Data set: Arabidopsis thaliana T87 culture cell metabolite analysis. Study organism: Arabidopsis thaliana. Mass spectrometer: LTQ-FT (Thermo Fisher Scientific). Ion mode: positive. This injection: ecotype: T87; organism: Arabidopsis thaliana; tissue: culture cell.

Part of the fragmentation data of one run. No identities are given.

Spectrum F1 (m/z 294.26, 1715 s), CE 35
m/z 173.04 (int. 2) 249.03 (int. 100) 250.06 (int. 10)

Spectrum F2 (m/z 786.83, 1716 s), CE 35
m/z 663.91 (int. 44) 674.14 (int. 36) 696.81 (int. 100) 717.70 (int. 44) 729.88 (int. 52) 741.39 (int. 38) 745.07 (int. 48) 754.98 (int. 44) 756.38 (int. 53) 757.40 (int. 37) 766.11 (int. 65) 767.19 (int. 56) 769.27 (int. 92) 770.12 (int. 61)

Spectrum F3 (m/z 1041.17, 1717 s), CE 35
m/z 834.14 (int. 36) 873.78 (int. 36) 965.46 (int. 40) 991.38 (int. 59) 998.62 (int. 83) 999.44 (int. 92) 1001.17 (int. 82) 1003.54 (int. 54) 1005.60 (int. 34) 1008.41 (int. 100) 1016.37 (int. 42) 1017.41 (int. 39) 1022.69 (int. 62) 1025.68 (int. 43)

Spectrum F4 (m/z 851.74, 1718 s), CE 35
m/z 740.27 (int. 45) 774.84 (int. 78) 787.43 (int. 59) 788.36 (int. 64) 791.67 (int. 52) 798.90 (int. 100) 808.65 (int. 61) 817.14 (int. 74) 817.83 (int. 65) 822.68 (int. 76) 827.49 (int. 99) 829.68 (int. 52) 832.40 (int. 54) 835.13 (int. 66)

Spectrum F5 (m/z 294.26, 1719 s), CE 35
m/z 249.00 (int. 100) 250.09 (int. 10)

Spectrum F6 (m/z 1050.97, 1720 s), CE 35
m/z 960.70 (int. 55) 965.60 (int. 53) 971.20 (int. 46) 988.74 (int. 55) 999.33 (int. 79) 1001.26 (int. 100) 1002.19 (int. 68) 1003.27 (int. 62) 1011.29 (int. 65) 1015.98 (int. 48) 1017.45 (int. 78) 1024.15 (int. 50) 1029.90 (int. 70) 1031.92 (int. 65)

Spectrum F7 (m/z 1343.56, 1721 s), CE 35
m/z 1202.33 (int. 32) 1217.37 (int. 47) 1289.02 (int. 35) 1292.37 (int. 70) 1296.40 (int. 30) 1297.65 (int. 49) 1300.70 (int. 25) 1307.53 (int. 61) 1313.40 (int. 63) 1315.01 (int. 25) 1319.97 (int. 56) 1320.66 (int. 53) 1322.27 (int. 35) 1324.10 (int. 100)

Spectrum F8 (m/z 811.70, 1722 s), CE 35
m/z 688.32 (int. 17) 705.69 (int. 47) 718.17 (int. 19) 731.63 (int. 26) 742.32 (int. 100) 765.13 (int. 75) 769.24 (int. 19) 774.46 (int. 49) 786.84 (int. 43) 790.22 (int. 34) 792.18 (int. 25) 794.34 (int. 42) 796.53 (int. 23) 799.42 (int. 26)

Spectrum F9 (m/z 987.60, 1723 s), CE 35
m/z 745.05 (int. 38) 867.20 (int. 18) 872.89 (int. 20) 894.31 (int. 28) 909.79 (int. 18) 913.94 (int. 18) 947.14 (int. 17) 951.88 (int. 17) 963.66 (int. 19) 967.56 (int. 40) 969.11 (int. 100) 970.19 (int. 36) 971.15 (int. 19) 972.08 (int. 45)

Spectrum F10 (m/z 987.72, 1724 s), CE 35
m/z 744.89 (int. 72) 745.60 (int. 74) 801.29 (int. 42) 802.01 (int. 45) 890.42 (int. 50) 917.46 (int. 42) 922.88 (int. 56) 959.36 (int. 40) 964.66 (int. 43) 965.61 (int. 35) 966.36 (int. 63) 967.43 (int. 99) 969.43 (int. 100) 970.30 (int. 71)

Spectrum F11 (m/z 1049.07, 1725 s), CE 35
m/z 960.15 (int. 45) 965.04 (int. 31) 992.19 (int. 42) 998.69 (int. 64) 1000.10 (int. 80) 1001.14 (int. 52) 1001.77 (int. 100) 1003.71 (int. 31) 1017.66 (int. 63) 1020.95 (int. 63) 1023.90 (int. 45) 1028.36 (int. 31) 1029.21 (int. 37) 1032.62 (int. 72)

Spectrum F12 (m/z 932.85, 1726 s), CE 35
m/z 745.08 (int. 100) 746.01 (int. 21) 801.62 (int. 68) 855.82 (int. 27) 858.10 (int. 34) 862.29 (int. 19) 871.03 (int. 29) 874.36 (int. 22) 885.91 (int. 28) 889.05 (int. 23) 904.34 (int. 23) 914.90 (int. 33) 915.73 (int. 42) 916.91 (int. 28)

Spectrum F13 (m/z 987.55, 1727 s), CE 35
m/z 744.98 (int. 58) 746.06 (int. 29) 802.14 (int. 30) 917.18 (int. 43) 925.64 (int. 41) 952.44 (int. 28) 957.60 (int. 35) 959.18 (int. 32) 963.86 (int. 29) 968.05 (int. 85) 969.24 (int. 86) 969.96 (int. 100) 970.94 (int. 43) 971.94 (int. 29)

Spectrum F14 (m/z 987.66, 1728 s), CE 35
m/z 745.05 (int. 82) 746.17 (int. 36) 801.69 (int. 64) 915.73 (int. 47) 919.78 (int. 38) 926.19 (int. 38) 942.07 (int. 43) 960.55 (int. 47) 964.70 (int. 47) 965.78 (int. 45) 966.74 (int. 59) 968.00 (int. 57) 969.19 (int. 59) 970.11 (int. 100)

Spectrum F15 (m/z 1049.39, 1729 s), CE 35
m/z 745.12 (int. 73) 964.50 (int. 80) 970.30 (int. 65) 992.43 (int. 56) 1000.64 (int. 72) 1001.50 (int. 100) 1002.75 (int. 72) 1010.17 (int. 53) 1018.78 (int. 66) 1023.70 (int. 100) 1026.81 (int. 67) 1028.78 (int. 57) 1030.37 (int. 61) 1032.66 (int. 66)

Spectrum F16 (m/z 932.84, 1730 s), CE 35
m/z 738.75 (int. 29) 745.18 (int. 100) 746.21 (int. 42) 801.64 (int. 93) 865.65 (int. 34) 866.43 (int. 29) 867.23 (int. 41) 869.61 (int. 28) 885.49 (int. 27) 893.79 (int. 30) 898.80 (int. 35) 902.91 (int. 40) 914.22 (int. 78) 916.81 (int. 64)

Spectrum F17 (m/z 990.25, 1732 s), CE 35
m/z 801.68 (int. 38) 808.65 (int. 45) 877.11 (int. 36) 916.75 (int. 61) 919.84 (int. 36) 937.76 (int. 51) 940.60 (int. 52) 958.98 (int. 53) 960.68 (int. 60) 961.47 (int. 53) 963.26 (int. 42) 967.14 (int. 42) 968.42 (int. 55) 969.81 (int. 100)

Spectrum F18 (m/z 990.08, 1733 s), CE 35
m/z 744.91 (int. 51) 752.19 (int. 38) 801.61 (int. 42) 900.41 (int. 37) 906.79 (int. 58) 960.50 (int. 49) 961.50 (int. 36) 963.99 (int. 36) 966.20 (int. 37) 967.01 (int. 59) 969.32 (int. 48) 970.31 (int. 100) 971.24 (int. 65) 972.23 (int. 69)

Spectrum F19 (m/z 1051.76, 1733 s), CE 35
m/z 979.38 (int. 39) 1000.81 (int. 67) 1001.71 (int. 55) 1003.02 (int. 100) 1003.80 (int. 54) 1010.44 (int. 44) 1013.54 (int. 32) 1017.96 (int. 46) 1020.91 (int. 34) 1028.56 (int. 35) 1032.53 (int. 38) 1034.97 (int. 43) 1035.60 (int. 34) 1037.06 (int. 48)

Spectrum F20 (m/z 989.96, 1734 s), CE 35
m/z 801.51 (int. 32) 808.51 (int. 34) 885.67 (int. 35) 917.41 (int. 33) 924.69 (int. 35) 935.46 (int. 35) 940.56 (int. 30) 955.78 (int. 37) 962.33 (int. 30) 968.35 (int. 51) 969.48 (int. 35) 970.41 (int. 73) 971.99 (int. 100) 973.45 (int. 92)

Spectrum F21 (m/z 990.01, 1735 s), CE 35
m/z 891.89 (int. 54) 908.06 (int. 35) 916.97 (int. 34) 942.27 (int. 41) 952.35 (int. 46) 953.93 (int. 54) 960.78 (int. 45) 968.26 (int. 64) 969.31 (int. 63) 970.22 (int. 74) 971.08 (int. 45) 971.70 (int. 100) 972.39 (int. 80) 974.50 (int. 36)

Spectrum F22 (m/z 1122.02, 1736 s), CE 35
m/z 1003.67 (int. 50) 1057.66 (int. 55) 1068.95 (int. 77) 1076.48 (int. 92) 1077.68 (int. 55) 1078.99 (int. 94) 1091.95 (int. 76) 1098.33 (int. 45) 1099.09 (int. 54) 1100.45 (int. 55) 1101.45 (int. 100) 1102.94 (int. 59) 1104.00 (int. 93) 1105.30 (int. 70)

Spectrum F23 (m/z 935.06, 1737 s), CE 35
m/z 745.07 (int. 70) 801.55 (int. 59) 813.28 (int. 44) 845.30 (int. 88) 875.08 (int. 39) 884.99 (int. 45) 887.37 (int. 43) 889.21 (int. 51) 892.73 (int. 38) 894.89 (int. 51) 901.43 (int. 87) 904.62 (int. 37) 911.19 (int. 51) 917.55 (int. 100)

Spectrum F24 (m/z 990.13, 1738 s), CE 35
m/z 808.51 (int. 30) 935.65 (int. 39) 941.55 (int. 44) 960.37 (int. 56) 962.62 (int. 30) 963.88 (int. 33) 965.91 (int. 35) 967.82 (int. 52) 969.12 (int. 68) 970.14 (int. 100) 970.81 (int. 80) 971.78 (int. 49) 972.68 (int. 39) 973.44 (int. 51)

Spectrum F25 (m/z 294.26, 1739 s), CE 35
m/z 249.02 (int. 100) 249.98 (int. 11)

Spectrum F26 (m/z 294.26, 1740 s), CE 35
m/z 173.06 (int. 3) 249.07 (int. 100) 250.11 (int. 11)

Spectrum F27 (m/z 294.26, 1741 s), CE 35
m/z 173.06 (int. 2) 249.01 (int. 100) 250.12 (int. 8)

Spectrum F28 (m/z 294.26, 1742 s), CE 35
m/z 173.08 (int. 2) 249.06 (int. 100) 250.14 (int. 10)

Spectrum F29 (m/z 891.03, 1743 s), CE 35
m/z 741.87 (int. 92) 766.66 (int. 40) 800.27 (int. 41) 829.93 (int. 47) 834.68 (int. 32) 838.49 (int. 35) 843.64 (int. 33) 848.74 (int. 42) 850.47 (int. 62) 855.76 (int. 39) 864.49 (int. 32) 865.51 (int. 100) 871.34 (int. 57) 872.23 (int. 33)

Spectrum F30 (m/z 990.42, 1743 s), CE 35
m/z 943.14 (int. 46) 952.37 (int. 69) 955.56 (int. 56) 961.07 (int. 40) 963.38 (int. 69) 964.35 (int. 41) 965.43 (int. 54) 967.88 (int. 52) 968.95 (int. 54) 970.02 (int. 41) 972.13 (int. 37) 973.30 (int. 100) 974.46 (int. 65) 975.62 (int. 52)
